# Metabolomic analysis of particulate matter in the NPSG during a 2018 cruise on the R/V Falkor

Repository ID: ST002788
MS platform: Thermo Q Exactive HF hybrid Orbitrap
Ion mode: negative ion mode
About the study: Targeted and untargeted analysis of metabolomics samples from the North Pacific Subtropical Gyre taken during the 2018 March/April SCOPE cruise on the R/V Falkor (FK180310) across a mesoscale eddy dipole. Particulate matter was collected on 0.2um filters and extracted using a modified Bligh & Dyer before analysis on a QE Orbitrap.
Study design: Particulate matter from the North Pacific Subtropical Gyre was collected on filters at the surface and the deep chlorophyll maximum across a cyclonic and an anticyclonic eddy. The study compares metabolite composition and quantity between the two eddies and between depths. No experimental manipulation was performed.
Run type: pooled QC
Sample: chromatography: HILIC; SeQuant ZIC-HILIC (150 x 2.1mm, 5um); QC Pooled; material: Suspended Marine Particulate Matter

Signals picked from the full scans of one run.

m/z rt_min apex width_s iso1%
61.987 0.10 9.9e7 4 -
116.927 0.10 4.1e7 4 -
145.051 0.10 8.7e6 6 -
131.035 0.10 8.5e6 7 -
122.035 0.10 8.3e6 5 -
82.040 0.10 4.4e6 5 -
157.051 0.10 4.1e6 4 -
86.024 0.10 3.4e6 3 -
171.067 0.10 3.1e6 6 -
69.008 0.10 3.0e6 4 -
96.959 0.10 1.8e6 6 -
75.008 0.10 1.6e6 3 -
114.019 0.10 1.4e6 4 -
214.071 0.10 1.3e6 10 -
100.039 0.10 1.0e6 4 -
185.082 0.10 7.2e5 6 -
121.028 0.10 7.0e5 4 -
74.023 0.12 2.4e6 4 -
80.916 0.12 1.9e6 4 -
78.918 0.12 1.6e6 4 -
400.868 0.13 7.5e7 7 5
294.904 0.13 4.5e7 24 3
334.896 0.13 4.5e7 23 4
162.959 0.13 3.8e7 48 1
367.882 0.13 2.9e7 5 6
347.886 0.13 2.8e7 5 5
612.797 0.13 2.8e7 4 7
122.966 0.13 2.6e7 50 -
440.861 0.13 2.3e7 5 5
506.832 0.13 1.7e7 5 6
100.984 0.13 1.7e7 8 -
60.008 0.13 1.4e7 3 -
824.726 0.13 1.4e7 4 -
718.762 0.13 1.2e7 4 -
144.974 0.13 1.2e7 4 -
559.815 0.13 1.0e7 4 -
268.925 0.13 1.0e7 27 -
665.779 0.13 9.9e6 4 -
546.825 0.13 9.0e6 5 -
685.775 0.13 8.6e6 4 -
632.793 0.13 8.6e6 4 -
579.811 0.13 8.1e6 4 -
738.758 0.13 6.1e6 4 -
771.743 0.13 5.6e6 4 -
791.740 0.13 4.0e6 4 -
526.828 0.13 3.8e6 4 -
453.851 0.13 3.5e6 4 -
314.900 0.13 3.3e6 5 -
654.787 0.13 3.2e6 4 -
401.370 0.13 2.9e6 5 -
844.722 0.13 2.7e6 4 -
348.388 0.13 2.6e6 5 57
368.384 0.13 2.5e6 5 65
802.738 0.13 1.7e6 4 -
666.282 0.13 1.5e6 4 -
560.317 0.13 1.3e6 4 -
580.313 0.13 1.1e6 4 -
633.294 0.13 1.1e6 4 -
295.405 0.13 8.4e5 5 -
202.952 0.13 8.0e5 41 -
228.932 0.15 5.8e7 35 3
188.939 0.15 3.3e7 42 2
166.957 0.15 5.9e6 63 -
206.949 0.15 4.9e6 13 -
312.914 0.15 4.8e6 7 4
140.977 0.15 4.1e6 14 -
184.967 0.15 2.8e6 42 -
484.851 0.15 2.0e6 5 -
272.922 0.15 1.8e6 33 -
106.040 0.18 1.0e7 4 -
107.035 0.18 2.3e6 4 -
91.029 0.18 1.7e6 4 -
145.051 0.18 1.3e6 4 -
60.983 0.18 9.7e5 4 -
65.997 0.18 8.8e5 4 -
60.983 0.25 1.0e6 17 -
83.024 0.27 4.0e6 4 -
145.051 0.27 1.1e6 4 -
68.013 0.27 1.0e6 4 -
92.024 0.27 9.3e5 4 -
82.029 0.27 8.7e5 9 -
105.045 0.27 8.2e5 4 -
120.056 0.27 8.0e5 4 -
244.906 0.27 7.3e5 51 -
96.987 0.33 1.0e6 46 -
61.001 0.34 1.2e6 39 -
145.983 0.36 1.9e6 62 -
416.842 0.37 7.5e5 37 -
116.927 0.39 1.9e6 4 -
60.992 0.40 5.8e8 493 -
80.011 0.42 3.4e6 76 -
116.927 0.45 1.7e6 15 -
61.017 0.52 8.3e5 5 -
60.967 0.52 8.0e5 9 -
61.000 0.60 7.6e5 6 -
116.927 0.68 1.3e6 5 -
65.013 0.72 7.9e5 5 -
60.983 0.75 1.1e6 19 -
60.983 0.84 1.0e6 14 -
83.024 0.95 1.7e6 15 -
132.056 1.06 8.3e5 15 -
60.983 1.12 1.1e6 11 -
106.040 1.15 4.9e6 13 6
107.035 1.15 1.4e6 15 -
109.040 1.16 1.1e6 14 -
91.029 1.16 8.0e5 13 -
60.983 1.27 9.4e5 12 -
61.001 1.48 1.1e6 12 -
60.983 1.51 1.1e6 9 -
199.170 1.57 7.5e5 386 16
91.029 1.57 7.3e5 8 -
60.983 1.61 1.1e6 16 -
60.967 1.61 7.1e5 7 -
214.070 1.63 9.9e5 22 -
157.123 1.67 2.3e6 7 9
143.107 1.75 8.2e5 10 -
61.001 1.87 1.1e6 23 -
60.983 1.95 1.2e6 12 -
106.040 2.00 4.8e6 9 -
107.035 2.00 1.3e6 9 -
132.056 2.00 8.6e5 5 -
115.075 2.03 1.4e6 5 -
277.130 2.04 8.8e5 13 -
106.040 2.09 5.1e6 8 -
140.965 2.12 8.0e5 27 16
83.024 2.20 2.3e6 6 -
107.035 2.20 1.3e6 15 -
109.040 2.20 1.3e6 13 -
132.056 2.20 1.0e6 8 -
91.029 2.20 8.1e5 16 -
106.040 2.23 3.4e6 10 -
100.984 2.26 2.8e6 6 -
91.021 2.31 1.7e6 23 -
61.001 2.38 7.1e5 8 -
100.984 2.41 2.7e6 14 -
60.983 2.41 9.7e5 14 -
62.996 2.55 6.4e6 492 -
132.056 2.57 7.8e5 6 -
106.040 2.58 5.4e6 6 -
107.035 2.58 1.4e6 5 -
100.984 2.66 2.6e6 17 -
60.983 2.71 1.0e6 24 -
129.060 2.74 1.9e6 18 -
106.040 2.77 6.8e6 4 4
107.035 2.77 1.8e6 4 -
83.024 2.77 1.7e6 8 -
109.040 2.77 1.2e6 11 -
91.029 2.77 8.5e5 8 -
145.051 2.77 8.3e5 4 -
60.967 2.78 7.9e5 7 -
61.001 2.83 9.7e5 6 -
180.957 2.86 1.5e6 5 11
246.930 2.86 1.2e6 5 -
440.861 2.86 9.4e5 5 -
312.902 2.86 7.0e5 5 -
61.987 2.88 3.3e6 5 -
100.984 2.88 3.1e6 6 -
61.001 2.88 1.2e6 71 -
61.017 2.91 7.4e5 6 -
132.056 2.92 9.1e5 6 -
337.906 2.97 1.1e6 57 -
60.983 2.98 1.3e6 28 -
100.984 3.01 2.4e6 50 -
80.011 3.06 1.4e6 214 -
114.935 3.09 7.1e5 48 -
106.040 3.14 6.8e6 4 5
107.035 3.14 1.7e6 4 -
109.040 3.14 1.3e6 4 -
91.029 3.14 9.5e5 4 -
61.001 3.21 9.9e5 14 -
115.025 3.27 9.3e5 4 -
115.026 3.30 1.3e6 11 -
114.019 3.35 8.2e5 16 -
83.024 3.38 2.0e6 6 -
145.051 3.38 7.3e5 5 -
107.035 3.46 2.2e6 4 -
132.056 3.46 1.2e6 11 -
60.983 3.49 1.1e6 10 -
106.040 3.56 4.8e6 5 -
83.024 3.56 1.7e6 9 -
61.001 3.62 1.0e6 32 -
60.983 3.67 8.8e5 10 -
107.035 3.67 8.3e5 5 -
106.040 3.76 4.1e6 4 -
107.035 3.76 1.1e6 12 -
132.056 3.76 8.0e5 4 -
136.040 3.81 2.2e6 15 6
60.983 3.85 9.4e5 7 -
60.983 3.91 1.1e6 11 -
83.024 3.96 2.1e6 5 -
109.040 3.96 1.3e6 8 -
91.029 3.96 8.4e5 7 -
61.114 3.97 7.1e5 12 -
61.987 4.00 4.5e6 4 -
100.984 4.00 2.6e6 32 -
106.040 4.10 3.6e6 13 -
179.087 4.10 1.4e6 16 -
60.983 4.14 1.1e6 14 -
71.013 4.16 8.0e5 25 -
106.040 4.22 5.7e6 3 -
